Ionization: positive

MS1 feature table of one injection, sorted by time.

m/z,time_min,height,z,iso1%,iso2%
561.354,4.12,3.4e4,3,68,-
670.020,4.12,3.3e4,-,-,-
674.027,4.12,3.2e4,-,-,-
675.212,4.12,2.8e4,-,-,-
670.415,4.12,2.5e4,-,-,-
561.182,4.12,2.4e4,2,97,-
669.811,4.12,2.1e4,-,-,-
555.672,4.12,2.1e4,-,-,-
569.187,4.12,1.8e4,-,-,-
562.517,4.12,1.7e4,-,-,-
563.009,4.12,1.6e4,-,-,-
671.211,4.12,1.3e4,-,-,-
679.423,4.12,1.3e4,-,-,-
668.809,4.12,1.2e4,-,-,-
660.004,4.12,1.2e4,-,-,-
548.340,4.12,1.0e4,-,-,-
667.387,4.12,1.0e4,-,-,-
842.503,4.12,1.0e4,-,-,-
568.856,4.12,3.6e4,2,66,-
849.269,4.12,3.6e4,2,138,-
569.685,4.12,3.6e4,-,-,-
569.518,4.12,3.6e4,-,-,-
572.035,4.12,3.6e4,-,-,-
678.823,4.12,3.1e4,-,-,-
568.532,4.12,2.9e4,2,112,-
679.024,4.12,2.6e4,-,-,-
562.013,4.12,2.5e4,3,89,-
566.673,4.12,2.2e4,-,-,-
575.185,4.12,1.9e4,2,74,-
675.814,4.12,1.8e4,-,-,-
679.223,4.12,1.7e4,-,-,-
839.748,4.12,1.7e4,-,-,-
678.618,4.12,1.6e4,-,-,-
687.427,4.12,1.6e4,-,-,-
567.681,4.12,1.5e4,2,105,-
570.177,4.12,1.4e4,-,-,-
680.015,4.12,1.2e4,-,-,-
554.523,4.12,9.2e3,-,-,-
682.831,4.13,3.6e4,-,-,-
860.277,4.13,3.5e4,2,135,-
691.637,4.13,3.5e4,-,-,-
576.856,4.13,3.0e4,3,77,-
576.365,4.13,2.7e4,-,-,-
573.520,4.13,2.4e4,-,-,-
582.686,4.13,2.0e4,-,-,-
692.627,4.13,1.8e4,-,-,-
851.002,4.13,1.5e4,-,-,-
688.029,4.13,1.5e4,-,-,-
683.822,4.13,1.4e4,-,-,-
688.619,4.13,1.3e4,-,-,-
696.837,4.13,1.3e4,-,-,-
560.345,4.13,1.3e4,3,111,-
582.522,4.13,1.3e4,-,-,-
679.812,4.13,1.2e4,-,-,-
576.689,4.13,3.2e4,3,86,-
693.223,4.13,2.9e4,-,-,-
687.828,4.13,2.7e4,-,-,-
700.442,4.13,2.6e4,-,-,-
696.436,4.13,2.6e4,-,-,-
696.635,4.13,2.2e4,-,-,-
701.433,4.13,2.2e4,-,-,-
577.683,4.13,2.1e4,-,-,-
861.762,4.13,2.0e4,-,-,-
581.184,4.13,1.8e4,-,-,-
574.179,4.13,1.7e4,-,-,-
576.536,4.13,1.7e4,-,-,-
872.771,4.13,1.7e4,-,-,-
696.232,4.13,1.4e4,-,-,-
697.428,4.13,1.2e4,-,-,-
589.859,4.13,1.1e4,3,160,-
583.365,4.14,3.6e4,-,-,-
882.289,4.14,3.3e4,2,133,-
709.249,4.14,2.9e4,-,-,-
588.686,4.14,2.7e4,-,-,-
705.239,4.14,2.4e4,-,-,-
705.442,4.14,2.3e4,-,-,-
584.029,4.14,2.3e4,3,114,-
597.196,4.14,1.9e4,3,60,-
585.025,4.14,1.8e4,-,-,-
585.187,4.14,1.7e4,-,-,-
589.695,4.14,1.7e4,3,96,-
872.525,4.14,1.6e4,-,-,-
883.778,4.14,1.5e4,-,-,-
710.235,4.14,1.5e4,-,-,-
597.364,4.14,1.5e4,3,104,-
605.033,4.14,1.2e4,-,-,-
881.046,4.14,3.8e4,1,60,77
892.049,4.14,3.6e4,2,165,-
590.873,4.14,3.3e4,3,66,-
710.633,4.14,3.1e4,-,-,-
591.365,4.14,3.0e4,3,120,-
595.533,4.14,2.9e4,-,-,-
714.043,4.14,2.1e4,-,-,-
596.194,4.14,2.0e4,-,-,-
597.873,4.14,1.8e4,2,103,-
711.034,4.14,1.7e4,-,-,-
612.040,4.14,1.5e4,-,-,-
705.639,4.14,1.5e4,-,-,-
894.534,4.14,1.3e4,-,-,-
221.138,4.14,9.6e3,-,-,-
602.371,4.15,3.7e4,3,137,-
718.843,4.15,3.5e4,1,44,-
605.546,4.15,3.4e4,1,45,-
601.381,4.15,3.3e4,-,-,-
605.378,4.15,3.3e4,3,92,-
893.296,4.15,3.0e4,2,161,-
598.868,4.15,3.0e4,3,72,-
598.699,4.15,3.0e4,3,87,-
718.051,4.15,2.8e4,-,-,-
604.701,4.15,2.3e4,-,-,-
599.699,4.15,2.0e4,-,-,-
714.243,4.15,1.9e4,-,-,-
714.444,4.15,1.7e4,-,-,-
722.849,4.15,1.7e4,-,-,-
603.052,4.15,1.5e4,-,-,-
604.536,4.15,1.4e4,3,80,-
719.044,4.15,1.4e4,-,-,-
592.190,4.15,1.3e4,2,101,-
619.376,4.15,1.3e4,3,130,-
723.254,4.15,1.1e4,-,-,-
592.532,4.15,1.0e4,-,-,-
904.550,4.15,3.8e4,2,67,-
727.048,4.15,3.5e4,1,56,-
735.853,4.15,3.3e4,1,43,-
612.882,4.15,3.3e4,-,-,-
903.059,4.15,3.3e4,2,174,-
617.043,4.15,3.2e4,3,113,-
736.453,4.15,3.1e4,1,42,-
727.647,4.15,3.0e4,1,41,-
613.709,4.15,2.7e4,1,51,-
914.065,4.15,2.5e4,1,68,89
728.240,4.15,2.3e4,-,-,-
726.857,4.15,2.3e4,-,-,-
606.039,4.15,2.1e4,3,97,-
610.701,4.15,2.0e4,-,-,-
731.857,4.15,1.5e4,-,-,-
905.786,4.15,1.5e4,-,-,-
727.847,4.15,1.4e4,-,-,-
603.696,4.15,1.3e4,2,100,-
531.045,4.15,1.2e4,-,-,-
734.859,4.16,3.6e4,-,-,-
915.555,4.16,3.5e4,2,64,-
606.203,4.16,3.2e4,1,48,-
915.308,4.16,2.5e4,2,145,-
617.548,4.16,2.4e4,-,-,-
737.048,4.16,2.2e4,-,-,-
744.467,4.16,2.2e4,-,-,-
626.711,4.16,2.1e4,2,86,-
735.661,4.16,2.0e4,-,-,-
737.247,4.16,1.9e4,-,-,-
745.456,4.16,1.8e4,-,-,-
619.208,4.16,1.7e4,3,84,-
611.705,4.16,1.6e4,2,121,-
740.455,4.16,1.5e4,-,-,-
731.653,4.16,1.4e4,-,-,-
530.900,4.16,1.3e4,-,-,-
621.713,4.16,1.3e4,-,-,-
736.653,4.16,1.2e4,-,-,-
534.761,4.16,1.2e4,-,-,-
604.369,4.16,1.2e4,-,-,-
723.445,4.16,1.2e4,-,-,-
524.613,4.16,1.1e4,-,-,-
611.876,4.16,1.1e4,-,-,-
917.043,4.16,9.7e3,-,-,-
744.267,4.16,3.6e4,-,-,-
753.072,4.16,3.4e4,-,-,-
620.054,4.16,3.1e4,3,76,-
753.466,4.16,2.9e4,1,43,-
743.666,4.16,2.9e4,-,-,-
926.562,4.16,2.9e4,2,71,-
744.659,4.16,2.8e4,1,53,-
745.258,4.16,2.6e4,-,-,-
925.072,4.16,2.6e4,2,176,-
752.469,4.16,2.5e4,-,-,-
754.059,4.16,2.4e4,-,-,-
621.050,4.16,2.1e4,-,-,-
620.881,4.16,2.1e4,3,96,-
624.882,4.16,2.1e4,3,69,-
628.387,4.16,1.7e4,-,-,-
543.624,4.16,1.7e4,-,-,-
618.204,4.16,1.7e4,-,-,-
620.563,4.16,1.6e4,-,-,-
544.193,4.16,1.5e4,-,-,-
544.337,4.16,1.4e4,-,-,-
543.342,4.16,1.4e4,-,-,-
537.339,4.16,1.4e4,-,-,-
537.760,4.16,1.3e4,-,-,-
947.587,4.17,3.7e4,-,-,-
937.567,4.17,2.9e4,2,58,-
627.565,4.17,2.8e4,-,-,-
634.728,4.17,2.8e4,-,-,-
549.773,4.17,2.8e4,-,-,-
936.078,4.17,2.7e4,2,164,-
937.818,4.17,2.7e4,-,-,-
634.896,4.17,2.5e4,-,-,-
627.391,4.17,2.3e4,3,97,-
753.273,4.17,2.1e4,-,-,-
761.272,4.17,2.0e4,-,-,-
543.481,4.17,1.8e4,-,-,-
634.218,4.17,1.8e4,-,-,-
550.626,4.17,1.7e4,-,-,-
635.073,4.17,1.7e4,-,-,-
542.920,4.17,1.7e4,-,-,-
543.769,4.17,1.6e4,-,-,-
537.192,4.17,1.6e4,-,-,-
635.390,4.17,1.6e4,3,121,-
632.713,4.17,1.5e4,-,-,-
754.857,4.17,1.4e4,-,-,-
550.060,4.17,1.4e4,-,-,-
749.463,4.17,1.4e4,-,-,-
542.774,4.17,1.3e4,-,-,-
549.208,4.17,1.3e4,-,-,-
538.046,4.17,1.3e4,-,-,-
550.768,4.17,1.3e4,-,-,-
641.224,4.17,1.3e4,-,-,-
754.263,4.17,1.2e4,-,-,-
938.318,4.17,1.1e4,-,-,-
763.264,4.17,1.1e4,-,-,-
763.861,4.17,9.0e3,-,-,-
543.066,4.17,9.0e3,-,-,-
544.759,4.17,9.0e3,-,-,-
949.818,4.17,8.7e3,-,-,-
762.469,4.17,3.7e4,-,-,-
639.224,4.17,3.7e4,-,-,-
947.338,4.17,3.5e4,2,85,-
638.074,4.17,3.5e4,-,-,-
762.669,4.17,3.2e4,-,-,-
761.877,4.17,3.0e4,-,-,-
637.403,4.17,2.8e4,-,-,-
948.572,4.17,2.7e4,2,59,-
770.683,4.17,2.7e4,-,-,-
762.272,4.17,2.2e4,-,-,-
549.918,4.17,2.2e4,-,-,-
762.871,4.17,2.2e4,-,-,-
556.773,4.17,2.2e4,-,-,-
639.558,4.17,2.0e4,-,-,-
771.674,4.17,1.7e4,-,-,-
556.631,4.17,1.7e4,-,-,-
555.500,4.17,1.6e4,-,-,-
762.080,4.17,1.6e4,-,-,-
556.916,4.17,1.6e4,-,-,-
635.557,4.17,1.5e4,-,-,-
549.629,4.17,1.4e4,-,-,-
648.725,4.17,1.4e4,2,90,-
555.355,4.17,1.3e4,-,-,-
629.216,4.17,1.3e4,-,-,-
633.721,4.17,1.1e4,-,-,-
559.351,4.17,1.1e4,-,-,-
763.067,4.17,1.1e4,-,-,-
636.720,4.17,9.8e3,-,-,-
770.282,4.18,3.7e4,-,-,-
770.482,4.18,3.5e4,-,-,-
646.067,4.18,3.3e4,3,74,-
779.290,4.18,3.1e4,-,-,-
958.341,4.18,3.1e4,2,76,-
969.599,4.18,3.0e4,-,-,-
644.741,4.18,3.0e4,-,-,-
969.349,4.18,2.8e4,2,67,-
517.266,4.18,2.8e4,2,56,-
771.272,4.18,2.7e4,1,49,-
771.475,4.18,2.6e4,1,47,-
652.082,4.18,2.6e4,3,176,-
780.080,4.18,2.5e4,-,-,-
556.061,4.18,2.5e4,-,-,-
642.232,4.18,2.3e4,2,62,-
780.276,4.18,2.3e4,-,-,-
556.206,4.18,2.3e4,-,-,-
959.582,4.18,2.2e4,2,63,-
645.409,4.18,2.1e4,-,-,-
561.788,4.18,2.1e4,-,-,-
771.077,4.18,2.1e4,1,47,-
947.088,4.18,1.9e4,1,73,83
958.090,4.18,1.8e4,2,182,-
780.479,4.18,1.7e4,-,-,-
770.080,4.18,1.7e4,-,-,-
656.910,4.18,1.6e4,-,-,-
649.404,4.18,1.6e4,3,98,-
556.349,4.18,1.5e4,-,-,-
656.741,4.18,1.5e4,2,66,-
555.925,4.18,1.5e4,-,-,-
969.098,4.18,1.5e4,1,84,-
553.626,4.18,1.5e4,-,-,-
770.883,4.18,1.4e4,-,-,-
763.463,4.18,1.4e4,-,-,-
553.768,4.18,1.3e4,-,-,-
642.896,4.18,1.1e4,3,105,-
552.922,4.18,1.1e4,-,-,-
642.400,4.18,1.1e4,3,134,-
566.207,4.18,9.4e3,-,-,-
652.906,4.18,3.3e4,3,136,-
779.087,4.18,3.1e4,-,-,-
562.353,4.18,2.5e4,-,-,-
787.891,4.18,2.4e4,-,-,-
653.900,4.18,2.4e4,3,68,-
980.355,4.18,2.3e4,2,85,-
562.496,4.18,2.3e4,-,-,-
779.488,4.18,2.2e4,-,-,-
567.933,4.18,2.2e4,-,-,-
780.283,4.18,2.1e4,-,-,-
796.894,4.18,2.1e4,1,81,-
569.351,4.18,2.0e4,-,-,-
561.644,4.18,2.0e4,-,-,-
659.416,4.18,2.0e4,-,-,-
562.636,4.18,2.0e4,-,-,-
563.061,4.18,1.9e4,-,-,-
788.292,4.18,1.9e4,-,-,-
970.588,4.18,1.8e4,-,-,-
649.579,4.18,1.8e4,-,-,-
563.206,4.18,1.8e4,-,-,-
561.931,4.18,1.6e4,-,-,-
778.887,4.18,1.5e4,-,-,-
650.233,4.18,1.5e4,-,-,-
569.636,4.18,1.4e4,-,-,-
779.881,4.18,1.4e4,-,-,-
562.780,4.18,1.4e4,-,-,-
559.917,4.18,1.3e4,-,-,-
567.792,4.18,1.2e4,-,-,-
560.064,4.18,1.2e4,-,-,-
982.091,4.18,1.1e4,-,-,-
566.350,4.18,1.1e4,-,-,-
981.105,4.18,1.1e4,-,-,-
656.229,4.18,1.1e4,-,-,-
562.081,4.18,1.1e4,-,-,-
788.494,4.18,1.1e4,-,-,-
563.917,4.18,9.5e3,-,-,-
569.920,4.18,8.6e3,-,-,-
663.240,4.18,8.4e3,-,-,-
667.748,4.19,3.5e4,3,66,-
666.921,4.19,3.1e4,3,95,-
788.093,4.19,2.8e4,-,-,-
568.786,4.19,2.8e4,-,-,-
568.640,4.19,2.7e4,-,-,-
660.243,4.19,2.6e4,3,140,-
660.087,4.19,2.4e4,-,-,-
980.605,4.19,2.3e4,-,-,-
788.884,4.19,2.2e4,1,45,-
568.931,4.19,2.2e4,-,-,-
991.362,4.19,2.1e4,2,79,-
789.084,4.19,2.1e4,-,-,-
568.082,4.19,1.9e4,-,-,-
575.785,4.19,1.9e4,-,-,-
575.639,4.19,1.9e4,-,-,-
574.790,4.19,1.8e4,-,-,-
574.511,4.19,1.8e4,-,-,-
568.497,4.19,1.7e4,-,-,-
981.847,4.19,1.7e4,-,-,-
797.106,4.19,1.6e4,-,-,-
788.687,4.19,1.6e4,-,-,-
797.495,4.19,1.6e4,-,-,-
581.929,4.19,1.6e4,-,-,-
580.797,4.19,1.5e4,-,-,-
797.688,4.19,1.5e4,-,-,-
668.573,4.19,1.4e4,-,-,-
571.933,4.19,1.4e4,-,-,-
569.069,4.19,1.3e4,-,-,-
571.788,4.19,1.3e4,-,-,-
789.281,4.19,1.2e4,-,-,-
568.220,4.19,1.2e4,-,-,-
787.690,4.19,1.1e4,-,-,-
581.652,4.19,1.1e4,-,-,-
796.494,4.19,1.1e4,-,-,-
574.657,4.19,1.1e4,-,-,-
991.108,4.19,1.1e4,2,170,-
574.932,4.19,2.9e4,-,-,-
575.076,4.19,2.7e4,-,-,-
675.248,4.19,2.4e4,2,48,-
675.084,4.19,2.4e4,3,69,-
805.704,4.19,2.2e4,-,-,-
574.364,4.19,2.1e4,-,-,-
581.364,4.19,2.1e4,-,-,-
580.657,4.19,2.0e4,-,-,-
587.796,4.19,2.0e4,-,-,-
575.216,4.19,2.0e4,-,-,-
574.224,4.19,1.9e4,-,-,-
805.502,4.19,1.9e4,-,-,-
666.754,4.19,1.8e4,3,191,-
574.784,4.19,1.8e4,-,-,-
581.505,4.19,1.8e4,-,-,-
586.807,4.19,1.6e4,-,-,-
581.789,4.19,1.5e4,-,-,-
674.761,4.19,1.4e4,-,-,-
798.091,4.19,1.4e4,-,-,-
815.498,4.19,1.3e4,-,-,-
674.096,4.19,1.3e4,-,-,-
588.216,4.19,1.3e4,-,-,-
575.923,4.19,1.2e4,-,-,-
582.070,4.19,1.2e4,-,-,-
578.786,4.19,1.2e4,-,-,-
580.942,4.19,1.2e4,-,-,-
683.248,4.19,1.2e4,-,-,-
574.084,4.19,1.1e4,-,-,-
675.583,4.19,1.1e4,3,94,-
569.781,4.19,9.7e3,-,-,-
681.426,4.19,9.2e3,-,-,-
657.574,4.19,9.0e3,-,-,-
678.927,4.19,8.7e3,-,-,-
672.246,4.19,8.3e3,-,-,-
670.743,4.19,7.7e3,-,-,-
576.071,4.19,7.0e3,-,-,-
674.425,4.20,2.6e4,-,-,-
